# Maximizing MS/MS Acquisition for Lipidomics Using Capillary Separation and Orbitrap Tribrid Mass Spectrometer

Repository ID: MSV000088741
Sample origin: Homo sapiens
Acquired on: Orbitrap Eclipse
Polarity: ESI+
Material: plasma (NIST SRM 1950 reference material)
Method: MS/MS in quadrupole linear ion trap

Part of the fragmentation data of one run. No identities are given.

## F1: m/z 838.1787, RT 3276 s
102.101 999
206.982 77
424.742 97
425.775 88
477.803 80
518.812 68
526.919 122
553.922 197
554.292 109
585.974 118
592.467 77
598.952 82
649.027 81
776.900 71

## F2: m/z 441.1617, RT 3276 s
56.962 160
58.987 614
60.010 589
99.051 999
100.055 174
117.108 205
352.210 172
353.094 554
356.907 251
357.431 218
357.815 489
372.010 801
386.077 174
399.914 347

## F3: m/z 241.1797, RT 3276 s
55.032 570
57.022 999
68.982 944
83.109 564
85.105 639
97.034 643
105.012 754
109.059 449
111.014 386
124.956 418
181.116 447
195.080 470
199.023 408
223.094 861

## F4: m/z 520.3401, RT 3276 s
74.036 52
88.092 205
102.091 999
104.137 238
148.963 35
184.103 392
225.070 64
238.913 41
299.274 57
300.135 101
346.866 35
359.978 33
383.255 37
502.338 67

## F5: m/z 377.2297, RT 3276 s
57.067 22
60.043 38
73.056 31
74.081 21
88.101 34
102.115 999
129.052 32
171.108 24
185.024 24
265.947 20
334.986 47
335.400 52
336.126 221
360.103 35

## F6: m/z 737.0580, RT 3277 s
74.064 283
102.111 463
356.964 138
384.963 138
426.897 332
441.779 173
468.824 542
510.676 249
511.032 349
525.964 238
553.018 999
585.068 197
616.880 166
658.750 134

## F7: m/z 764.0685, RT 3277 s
88.098 549
102.101 999
183.916 52
383.653 50
444.439 54
469.800 47
498.601 50
510.903 53
511.717 83
512.864 58
539.179 106
620.686 195
621.159 103
623.540 47

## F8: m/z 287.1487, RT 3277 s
54.968 280
57.017 115
62.918 114
68.979 325
81.083 193
99.025 999
108.997 123
111.125 416
124.995 170
159.022 125
160.904 120
163.007 120
226.927 120
269.249 298

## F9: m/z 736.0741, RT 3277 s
74.084 423
88.092 153
102.120 999
384.002 130
399.056 102
425.835 228
454.539 114
482.777 99
495.085 102
509.850 218
524.969 230
551.963 212
584.013 169
620.999 202

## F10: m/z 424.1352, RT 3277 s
56.937 73
88.038 94
99.012 999
101.098 48
102.132 63
115.106 47
133.102 76
352.012 38
353.110 40
354.036 184
354.424 85
355.893 52
357.765 45
381.841 150

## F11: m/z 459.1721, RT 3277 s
73.042 306
148.866 451
166.852 514
167.881 363
220.995 338
222.075 462
225.097 999
226.043 588
227.064 254
239.059 468
240.043 600
296.134 314
299.197 554
299.994 527

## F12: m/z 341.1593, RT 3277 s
56.959 418
71.060 92
73.001 999
74.007 359
83.028 113
85.023 228
91.032 754
91.988 103
98.943 760
99.943 303
102.060 168
142.032 82
325.739 123
326.077 140
